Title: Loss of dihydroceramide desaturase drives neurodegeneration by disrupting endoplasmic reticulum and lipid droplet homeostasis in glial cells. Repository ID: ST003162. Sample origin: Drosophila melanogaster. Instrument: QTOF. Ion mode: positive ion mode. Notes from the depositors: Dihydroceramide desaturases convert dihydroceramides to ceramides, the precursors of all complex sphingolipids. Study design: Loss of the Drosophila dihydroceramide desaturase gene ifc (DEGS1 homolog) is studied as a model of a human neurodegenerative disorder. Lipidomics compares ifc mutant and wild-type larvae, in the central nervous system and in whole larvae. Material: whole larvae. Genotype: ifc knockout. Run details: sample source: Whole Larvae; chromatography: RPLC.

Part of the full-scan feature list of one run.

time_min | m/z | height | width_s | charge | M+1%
11.70 | 492.405 | 4.8e3 | 8 | - | -
11.70 | 429.240 | 3.1e3 | 6 | 1 | 28
11.70 | 395.331 | 1.4e3 | 7 | - | -
11.71 | 149.024 | 3.1e3 | 7 | - | -
11.71 | 585.429 | 1.4e3 | 6 | - | -
11.73 | 478.390 | 3.3e3 | 7 | 1 | 40
11.74 | 493.412 | 1.9e3 | 9 | - | -
11.78 | 118.150 | 1.4e3 | 9 | - | -
11.79 | 369.257 | 2.2e3 | 101 | - | -
11.79 | 127.073 | 1.9e3 | 68 | - | -
11.81 | 241.222 | 2.9e3 | 100 | - | -
11.81 | 637.466 | 1.8e3 | 9 | - | -
11.81 | 665.012 | 1.5e3 | 26 | 2 | 68
11.83 | 439.213 | 1.7e3 | 65 | - | -
11.83 | 606.412 | 1.7e3 | 7 | - | -
11.83 | 636.460 | 3.3e3 | 7 | - | -
11.85 | 664.511 | 2.2e3 | 24 | - | -
11.85 | 860.667 | 1.4e3 | 6 | - | -
11.86 | 152.107 | 1.8e3 | 4 | - | -
11.88 | 266.244 | 1.6e3 | 79 | - | -
11.93 | 393.298 | 2.7e3 | 7 | 1 | 26
11.93 | 371.316 | 2.4e3 | 8 | - | -
11.94 | 567.380 | 2.5e3 | 6 | 1 | 37
11.95 | 227.206 | 1.6e3 | 21 | - | -
11.97 | 288.920 | 1.8e3 | 133 | - | -
12.01 | 355.242 | 1.9e3 | 82 | - | -
12.02 | 693.532 | 2.3e3 | 23 | - | -
12.09 | 694.033 | 1.7e3 | 23 | 2 | 69
12.09 | 772.614 | 1.4e3 | 8 | - | -
12.10 | 971.564 | 2.7e3 | 6 | - | -
12.11 | 950.634 | 1.6e3 | 6 | 1 | 74
12.12 | 955.591 | 1.7e3 | 6 | 1 | 70
12.12 | 493.423 | 1.5e3 | 8 | - | -
12.12 | 972.568 | 2.1e3 | 6 | - | -
12.12 | 458.420 | 1.8e3 | 7 | 1 | 33
12.13 | 606.413 | 1.6e3 | 11 | - | -
12.17 | 876.120 | 2.1e3 | 13 | - | -
12.21 | 1095.648 | 2.5e3 | 13 | - | -
12.21 | 111.091 | 2.3e3 | 9 | - | -
12.22 | 1094.897 | 7.1e3 | 15 | 2 | 69
12.22 | 876.522 | 1.8e3 | 3 | - | -
12.22 | 1094.646 | 6.0e3 | 13 | 2 | 111
12.22 | 876.321 | 1.6e3 | 12 | - | -
12.22 | 875.919 | 1.5e3 | 15 | - | -
12.23 | 1094.396 | 2.6e3 | 11 | - | -
12.26 | 662.475 | 3.6e3 | 9 | 1 | 47
12.26 | 160.181 | 1.8e3 | 31 | - | -
12.27 | 123.090 | 2.3e3 | 144 | - | -
12.29 | 1095.899 | 1.5e3 | 14 | - | -
12.30 | 569.432 | 4.4e3 | 8 | 1 | 33
12.31 | 568.428 | 7.0e3 | 8 | - | -
12.32 | 632.430 | 1.5e3 | 6 | - | -
12.33 | 538.145 | 2.1e3 | 5 | 1 | 46
12.36 | 164.922 | 1.4e3 | 9 | - | -
12.36 | 230.248 | 1.5e3 | 20 | - | -
12.36 | 90.976 | 1.4e3 | 43 | - | -
12.37 | 723.054 | 2.1e3 | 12 | - | -
12.37 | 696.457 | 1.8e3 | 6 | - | -
12.37 | 519.441 | 1.6e3 | 8 | - | -
12.39 | 873.488 | 2.7e3 | 7 | 1 | 66
12.41 | 540.428 | 3.2e3 | 7 | 1 | 54
12.42 | 722.552 | 2.2e3 | 13 | 1 | 41
12.42 | 90.119 | 1.7e3 | 59 | - | -
12.46 | 665.348 | 7.4e3 | 6 | 1 | 41
12.47 | 679.363 | 8.5e3 | 7 | 1 | 57
12.49 | 694.400 | 5.5e3 | 6 | 1 | 44
12.52 | 551.425 | 3.8e3 | 8 | 1 | 38
12.57 | 662.475 | 5.3e3 | 9 | 1 | 44
12.61 | 632.429 | 1.8e3 | 8 | - | -
12.61 | 700.491 | 3.8e3 | 7 | 1 | 47
12.63 | 827.467 | 2.1e3 | 6 | - | -
12.65 | 751.573 | 2.0e3 | 16 | 2 | 84
12.66 | 545.456 | 2.9e3 | 6 | 1 | 37
12.66 | 822.512 | 2.2e3 | 7 | 1 | 51
12.67 | 805.486 | 1.7e3 | 7 | 1 | 59
12.68 | 303.226 | 1.4e3 | 37 | - | -
12.70 | 93.037 | 1.6e3 | 9 | - | -
12.71 | 726.508 | 3.0e3 | 7 | 1 | 49
12.72 | 672.457 | 5.6e3 | 7 | 1 | 53
12.76 | 226.952 | 1.5e3 | 85 | - | -
12.80 | 899.504 | 2.4e3 | 7 | 1 | 55
12.80 | 312.326 | 1.5e3 | 14 | - | -
12.82 | 240.229 | 1.5e3 | 36 | - | -
12.86 | 632.428 | 1.5e3 | 5 | - | -
12.87 | 104.135 | 9.6e3 | 482 | - | -
12.88 | 456.347 | 1.5e3 | 59 | - | -
12.90 | 780.595 | 1.6e3 | 16 | 2 | 96
12.91 | 571.472 | 8.3e3 | 6 | - | -
12.91 | 853.484 | 7.5e3 | 6 | 1 | 48
12.92 | 831.501 | 6.0e3 | 5 | 1 | 45
12.93 | 875.465 | 2.7e3 | 6 | 1 | 48
12.94 | 572.475 | 3.3e3 | 6 | - | -
12.95 | 675.676 | 9.6e3 | 5 | 1 | 51
12.95 | 142.119 | 1.6e3 | 11 | - | -
12.95 | 726.507 | 4.2e3 | 7 | 1 | 44
12.97 | 360.324 | 3.3e3 | 8 | 1 | 29
12.97 | 321.315 | 1.8e3 | 6 | - | -
12.97 | 376.298 | 1.4e3 | 8 | - | -
13.03 | 766.460 | 1.5e3 | 16 | 1 | 57
13.05 | 123.092 | 2.0e3 | 7 | - | -
13.06 | 756.479 | 1.5e3 | 6 | - | -
13.13 | 136.112 | 2.3e3 | 250 | - | -
13.18 | 729.224 | 2.2e3 | 5 | 1 | 70
13.19 | 492.403 | 5.1e3 | 8 | 1 | 43
13.19 | 571.541 | 2.0e3 | 6 | 1 | 35
13.19 | 470.420 | 2.8e3 | 6 | 1 | 31
13.19 | 508.375 | 1.5e3 | 5 | 1 | 50
13.20 | 317.241 | 3.3e3 | 203 | - | -
13.20 | 630.411 | 1.9e3 | 6 | 1 | 43
13.21 | 521.441 | 1.5e3 | 4 | - | -
13.22 | 608.429 | 8.2e3 | 7 | 1 | 38
13.27 | 688.492 | 3.2e3 | 9 | 1 | 51
13.28 | 879.499 | 1.9e3 | 7 | 1 | 55
13.29 | 874.544 | 3.7e3 | 6 | 1 | 53
13.29 | 857.517 | 2.0e3 | 6 | - | -
13.29 | 597.488 | 2.2e3 | 6 | - | -
13.30 | 665.495 | 1.4e3 | 8 | - | -
13.31 | 955.569 | 7.5e3 | 6 | 1 | 65
13.32 | 934.640 | 4.0e3 | 6 | 1 | 64
13.33 | 939.595 | 3.6e3 | 6 | 1 | 60
13.34 | 664.492 | 3.0e3 | 9 | - | -
13.35 | 803.467 | 9.6e3 | 6 | 1 | 48
13.35 | 781.486 | 8.0e3 | 6 | - | -
13.35 | 798.512 | 6.3e3 | 6 | 1 | 44
13.36 | 825.449 | 4.4e3 | 6 | 1 | 46
13.36 | 715.509 | 2.8e3 | 8 | 1 | 29
13.37 | 819.436 | 1.4e3 | 6 | 1 | 54
13.39 | 714.507 | 5.5e3 | 7 | - | -
13.39 | 782.490 | 4.3e3 | 10 | 1 | 33
13.39 | 760.512 | 2.1e3 | 5 | 1 | 34
13.39 | 784.932 | 1.8e3 | 8 | 2 | 97
13.39 | 642.436 | 1.9e3 | 6 | - | -
13.43 | 740.462 | 4.7e3 | 6 | 1 | 52
13.43 | 760.567 | 1.5e3 | 10 | 1 | 77
13.44 | 834.448 | 1.5e3 | 7 | 1 | 59
13.44 | 874.436 | 1.4e3 | 8 | - | -
13.44 | 714.447 | 5.6e3 | 6 | 1 | 43
13.45 | 766.461 | 2.7e3 | 6 | 1 | 51
13.45 | 778.538 | 2.7e3 | 7 | 1 | 56
13.45 | 734.546 | 2.0e3 | 7 | - | -
13.45 | 783.452 | 1.7e3 | 6 | 1 | 64
13.46 | 792.476 | 2.6e3 | 7 | 1 | 43
13.51 | 441.298 | 6.9e3 | 87 | - | -
13.51 | 706.466 | 3.2e3 | 7 | - | -
13.52 | 131.112 | 3.4e3 | 176 | - | -
13.53 | 493.339 | 2.2e3 | 5 | - | -
13.54 | 457.272 | 2.6e3 | 55 | - | -
13.54 | 442.302 | 2.4e3 | 69 | - | -
13.54 | 707.469 | 1.7e3 | 7 | - | -
13.55 | 477.359 | 3.5e3 | 8 | - | -
13.57 | 118.123 | 2.6e3 | 98 | - | -
13.58 | 463.353 | 1.7e3 | 27 | 1 | 41
13.58 | 520.436 | 4.1e3 | 75 | - | -
13.58 | 686.474 | 3.6e3 | 5 | - | -
13.58 | 1027.428 | 1.7e3 | 6 | - | -
13.59 | 851.465 | 8.5e3 | 7 | 1 | 45
13.59 | 333.335 | 1.6e3 | 92 | - | -
13.59 | 1049.410 | 1.5e3 | 8 | 1 | 48
13.60 | 419.316 | 8.2e3 | 61 | - | -
13.60 | 908.622 | 2.1e3 | 6 | 1 | 57
13.60 | 1005.444 | 1.6e3 | 6 | - | -
13.61 | 607.481 | 4.5e3 | 5 | 1 | 32
13.61 | 845.454 | 3.6e3 | 8 | 1 | 56
13.61 | 506.421 | 3.1e3 | 73 | - | -
13.61 | 687.476 | 1.5e3 | 7 | - | -
13.62 | 656.426 | 2.3e3 | 15 | - | -
13.62 | 919.452 | 2.0e3 | 9 | 1 | 51
13.62 | 762.505 | 1.8e3 | 7 | 1 | 52
13.62 | 913.437 | 1.4e3 | 9 | 1 | 56
13.63 | 740.522 | 9.5e3 | 7 | 1 | 47
13.63 | 420.321 | 3.0e3 | 40 | 1 | 26
13.63 | 512.467 | 1.5e3 | 8 | - | -
13.64 | 761.564 | 2.9e3 | 7 | - | -
13.66 | 860.463 | 3.1e3 | 7 | 1 | 45
13.66 | 912.479 | 1.5e3 | 7 | 1 | 54
13.68 | 760.562 | 5.6e3 | 7 | - | -
13.68 | 792.476 | 4.7e3 | 7 | 1 | 52
13.68 | 900.452 | 1.8e3 | 7 | 1 | 40
13.68 | 724.992 | 1.5e3 | 5 | - | -
13.68 | 809.467 | 2.5e3 | 5 | 1 | 44
13.69 | 727.499 | 1.5e3 | 8 | - | -
13.70 | 782.448 | 1.6e3 | 7 | - | -
13.76 | 754.462 | 2.6e3 | 6 | - | -
13.77 | 732.481 | 8.1e3 | 7 | 1 | 56
13.78 | 88.087 | 4.0e3 | 161 | - | -
13.78 | 64.006 | 1.6e3 | 2 | - | -
13.81 | 521.455 | 5.9e3 | 7 | 1 | 41
13.82 | 710.497 | 2.6e3 | 6 | 1 | 43
13.83 | 712.489 | 5.4e3 | 11 | 1 | 49
13.83 | 456.441 | 3.6e3 | 7 | - | -
13.83 | 715.452 | 1.6e3 | 6 | 1 | 56
13.85 | 478.422 | 4.9e3 | 7 | 1 | 27
13.85 | 509.324 | 1.6e3 | 25 | - | -
13.86 | 457.444 | 1.5e3 | 5 | - | -
13.88 | 682.442 | 1.5e3 | 9 | 1 | 43
13.89 | 660.460 | 6.8e3 | 11 | 1 | 41
13.89 | 818.491 | 1.5e3 | 11 | - | -
13.89 | 678.408 | 1.5e3 | 5 | - | -
13.91 | 656.426 | 3.0e3 | 7 | - | -
13.92 | 463.363 | 1.7e3 | 9 | - | -
